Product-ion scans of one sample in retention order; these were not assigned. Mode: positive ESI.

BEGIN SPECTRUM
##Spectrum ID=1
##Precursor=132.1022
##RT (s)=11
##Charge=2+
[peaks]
69.0710 [8] 86.0972 [100]
END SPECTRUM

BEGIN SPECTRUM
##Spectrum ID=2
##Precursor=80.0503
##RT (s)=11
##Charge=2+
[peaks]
53.0395 [1] 80.0503 [100]
END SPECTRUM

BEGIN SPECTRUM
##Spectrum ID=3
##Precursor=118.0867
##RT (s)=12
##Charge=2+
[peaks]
55.0552 [29] 56.0505 [7] 72.0816 [100] 100.0765 [10] 101.0603 [25]
118.0866 [12]
END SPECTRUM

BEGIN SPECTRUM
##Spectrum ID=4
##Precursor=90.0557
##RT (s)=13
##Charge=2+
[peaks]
70.0658 [9] 72.0816 [100] 90.0557 [6]
END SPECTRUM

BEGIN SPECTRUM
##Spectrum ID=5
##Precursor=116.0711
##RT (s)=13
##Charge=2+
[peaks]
70.0660 [100] 116.0711 [30]
END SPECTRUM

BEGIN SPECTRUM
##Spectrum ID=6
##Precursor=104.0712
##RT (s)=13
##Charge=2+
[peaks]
58.0660 [63] 58.9344 [4] 69.0343 [25] 77.9403 [5] 78.9279 [6]
78.9966 [5] 86.0610 [29] 86.3171 [5] 86.3589 [6] 87.0449 [100]
90.3772 [4] 96.2240 [4] 104.0716 [8] 107.8751 [6]
END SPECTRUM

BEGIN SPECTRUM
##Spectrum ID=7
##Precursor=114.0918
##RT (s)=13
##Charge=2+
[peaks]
68.0503 [1] 69.0708 [5] 79.0550 [7] 79.1174 [1] 82.6496 [1]
82.7661 [1] 82.7963 [1] 86.0721 [1] 86.4479 [1] 86.5732 [1]
90.5148 [1] 96.0814 [5] 97.0654 [3] 114.0918 [100]
END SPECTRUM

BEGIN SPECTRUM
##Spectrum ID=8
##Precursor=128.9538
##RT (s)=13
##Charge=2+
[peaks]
62.9826 [22] 76.5327 [3] 76.5376 [3] 76.5864 [3] 77.9409 [3]
79.8986 [3] 79.9263 [3] 79.9500 [3] 79.9562 [3] 86.3606 [3]
87.3270 [3] 96.2220 [3] 107.8746 [3] 128.9538 [100]
END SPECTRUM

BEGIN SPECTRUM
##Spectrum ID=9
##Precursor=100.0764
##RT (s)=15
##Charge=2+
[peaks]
55.0552 [8] 56.0504 [13] 76.1108 [1] 76.1305 [1] 79.3803 [2]
79.4536 [1] 79.4583 [1] 79.4789 [1] 82.0659 [5] 83.0267 [1]
83.0863 [13] 90.8404 [1] 100.0763 [100] 107.8796 [1]
END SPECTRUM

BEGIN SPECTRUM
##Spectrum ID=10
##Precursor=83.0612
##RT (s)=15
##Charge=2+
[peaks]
58.9343 [4] 71.0287 [5] 75.7375 [5] 77.9407 [5] 78.7518 [5]
79.0840 [5] 79.0891 [5] 79.1370 [5] 79.2076 [5] 83.0612 [100]
86.3590 [9] 86.4400 [7] 86.4461 [5] 90.4818 [5]
END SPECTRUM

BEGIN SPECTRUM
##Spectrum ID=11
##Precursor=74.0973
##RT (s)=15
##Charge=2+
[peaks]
56.0504 [20] 57.0345 [9] 70.1914 [1] 74.0973 [100] 76.3047 [2]
76.3099 [1] 76.3777 [2] 79.6551 [1] 79.6603 [2] 79.6792 [2]
79.6846 [2] 83.1893 [2] 87.1170 [2] 91.1050 [2]
END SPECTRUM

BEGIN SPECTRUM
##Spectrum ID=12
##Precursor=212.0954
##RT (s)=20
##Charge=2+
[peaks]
58.0661 [6] 58.9381 [1] 59.0501 [1] 72.0815 [4] 76.5741 [1]
77.9445 [1] 79.9410 [1] 90.0921 [4] 123.0117 [3] 166.9931 [1]
175.7903 [1] 181.7563 [1] 195.1131 [1] 212.0955 [100]
END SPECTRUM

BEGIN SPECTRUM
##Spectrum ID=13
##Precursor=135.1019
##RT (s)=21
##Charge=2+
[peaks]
54.1225 [23] 64.4108 [21] 73.0661 [100] 76.4584 [24] 76.4674 [27]
77.9372 [24] 79.8178 [24] 79.8277 [21] 79.9445 [20] 87.2373 [23]
87.2962 [23] 95.7417 [22] 107.8717 [22] 131.8297 [24]
END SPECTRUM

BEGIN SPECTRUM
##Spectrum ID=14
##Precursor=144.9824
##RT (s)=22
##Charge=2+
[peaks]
62.9299 [49] 77.9370 [4] 79.4882 [4] 83.0570 [4] 86.0973 [12]
103.9563 [5] 121.9666 [100] 128.1074 [11] 144.9825 [15]
END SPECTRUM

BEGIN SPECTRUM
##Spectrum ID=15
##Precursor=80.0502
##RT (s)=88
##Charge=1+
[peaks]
53.0395 [1] 80.0503 [100]
END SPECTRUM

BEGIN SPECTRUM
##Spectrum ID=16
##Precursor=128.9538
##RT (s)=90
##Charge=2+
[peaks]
54.3440 [1] 58.9337 [2] 62.9827 [20] 70.6943 [2] 74.7709 [2]
74.8222 [2] 77.9402 [1] 78.1461 [2] 78.1910 [2] 81.6033 [2]
81.6728 [1] 89.4369 [2] 128.9539 [100] 131.5711 [2]
END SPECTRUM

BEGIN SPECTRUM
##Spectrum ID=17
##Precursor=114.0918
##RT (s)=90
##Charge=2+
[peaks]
68.0502 [1] 69.0706 [5] 69.2778 [1] 72.1934 [1] 75.3016 [1]
78.5814 [1] 78.6099 [1] 79.0550 [7] 82.1416 [1] 86.3581 [1]
96.0814 [5] 97.0654 [1] 114.0918 [100] 121.7810 [1]
END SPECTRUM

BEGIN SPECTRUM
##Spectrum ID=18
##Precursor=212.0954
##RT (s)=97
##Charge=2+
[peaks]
58.0661 [5] 70.0657 [1] 72.0815 [5] 78.4639 [1] 78.4887 [1]
78.5138 [1] 82.0429 [1] 86.3567 [1] 88.0764 [1] 90.0920 [3]
109.2198 [1] 123.0115 [3] 168.0688 [1] 212.0953 [100]
END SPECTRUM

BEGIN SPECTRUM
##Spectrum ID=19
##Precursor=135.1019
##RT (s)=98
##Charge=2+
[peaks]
73.0656 [100] 78.7530 [27] 78.7878 [21] 78.8392 [28] 82.2913 [23]
82.3832 [26] 86.0734 [26] 86.1048 [24] 86.1144 [23] 86.1201 [26]
99.1668 [20] 99.1852 [25] 121.7923 [22] 153.1669 [31]
END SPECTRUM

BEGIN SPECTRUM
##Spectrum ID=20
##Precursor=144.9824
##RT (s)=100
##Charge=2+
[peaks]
62.9299 [43] 121.9666 [100] 144.9829 [13]
END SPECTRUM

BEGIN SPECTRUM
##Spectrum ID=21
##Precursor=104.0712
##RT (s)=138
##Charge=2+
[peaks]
57.0346 [24] 66.4515 [23] 78.4733 [33] 78.5341 [36] 78.5621 [24]
78.5674 [23] 78.6087 [24] 85.7953 [25] 86.0612 [100] 87.0449 [37]
98.8597 [22] 104.0712 [37] 107.8721 [23] 121.7740 [23]
END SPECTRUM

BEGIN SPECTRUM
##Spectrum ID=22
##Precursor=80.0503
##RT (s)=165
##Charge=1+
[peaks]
53.0395 [1] 80.0502 [100]
END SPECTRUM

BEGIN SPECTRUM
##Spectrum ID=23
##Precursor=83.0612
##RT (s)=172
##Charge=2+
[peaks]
74.4733 [15] 74.5401 [21] 77.6503 [14] 77.7472 [15] 77.8139 [17]
77.9391 [17] 81.3131 [18] 81.3186 [16] 83.0611 [100] 84.9367 [16]
84.9571 [19] 85.0484 [17] 85.0538 [23] 102.9164 [18]
END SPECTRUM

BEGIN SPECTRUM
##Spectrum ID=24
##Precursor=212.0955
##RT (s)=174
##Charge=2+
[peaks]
58.0660 [5] 64.4144 [1] 72.0816 [4] 78.5239 [1] 78.5442 [1]
81.9926 [1] 85.7879 [1] 85.8264 [1] 88.0762 [2] 90.0923 [4]
94.1524 [1] 96.2262 [1] 123.0113 [3] 212.0952 [100]
END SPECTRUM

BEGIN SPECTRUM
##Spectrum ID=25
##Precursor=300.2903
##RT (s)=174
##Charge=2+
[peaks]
57.0708 [13] 62.0609 [100] 67.0551 [7] 81.0708 [11] 123.1175 [8]
193.1384 [16] 213.0922 [11] 282.2791 [5] 283.2627 [18]
END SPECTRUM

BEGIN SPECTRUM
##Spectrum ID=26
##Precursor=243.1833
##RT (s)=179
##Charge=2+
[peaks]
57.0708 [2] 62.0609 [9] 81.0707 [11] 84.0815 [11] 85.0656 [2]
95.0861 [3] 102.0919 [50] 123.1172 [17] 173.1229 [2] 193.1387 [23]
243.1832 [100] 302.1963 [29] 345.2383 [4] 424.3057 [6]
END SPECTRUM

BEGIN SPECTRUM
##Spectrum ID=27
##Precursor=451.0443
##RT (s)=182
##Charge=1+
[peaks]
135.0555 [18] 136.0592 [12] 136.0753 [4] 137.0796 [3] 152.0164 [9]
153.0200 [7] 236.0349 [14] 237.0384 [15] 337.0996 [3] 338.1065 [7]
370.0820 [3] 371.0865 [58] 451.0431 [100]
END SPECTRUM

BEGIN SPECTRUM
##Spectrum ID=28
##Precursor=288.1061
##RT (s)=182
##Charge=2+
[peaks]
72.0452 [95] 72.9989 [7] 88.0223 [100] 107.0497 [39] 182.0635 [37]
194.0636 [21] 271.2267 [13] 288.1056 [61]
END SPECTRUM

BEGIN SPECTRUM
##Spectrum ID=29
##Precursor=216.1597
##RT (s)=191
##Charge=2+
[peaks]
57.0708 [25] 85.0655 [18] 86.0971 [100] 132.1021 [94] 170.1541 [12]
END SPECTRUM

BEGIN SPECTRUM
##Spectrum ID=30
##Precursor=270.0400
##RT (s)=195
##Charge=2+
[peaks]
106.0657 [6] 107.0734 [16] 108.0814 [6] 122.0606 [9] 136.0760 [27]
205.0713 [100] 270.0412 [18]
END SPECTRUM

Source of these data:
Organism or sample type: Homo sapiens
Instrument: Thermo Q Exactive HF hybrid Orbitrap
Preparation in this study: Stool polar metabolite extraction at 10 mg/mL; HILIC (SeQuant ZIC-pHILIC) LC-MS/MS on Thermo Q Exactive HF with data-dependent acquisition.
Material: feces
Time: infancy
Clinical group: peanut allergic
This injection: allergic infant: Allergic infant; chromatography: HILIC; SeQuant ZIC-pHILIC (150 x 2.1 mm,5um)
Title: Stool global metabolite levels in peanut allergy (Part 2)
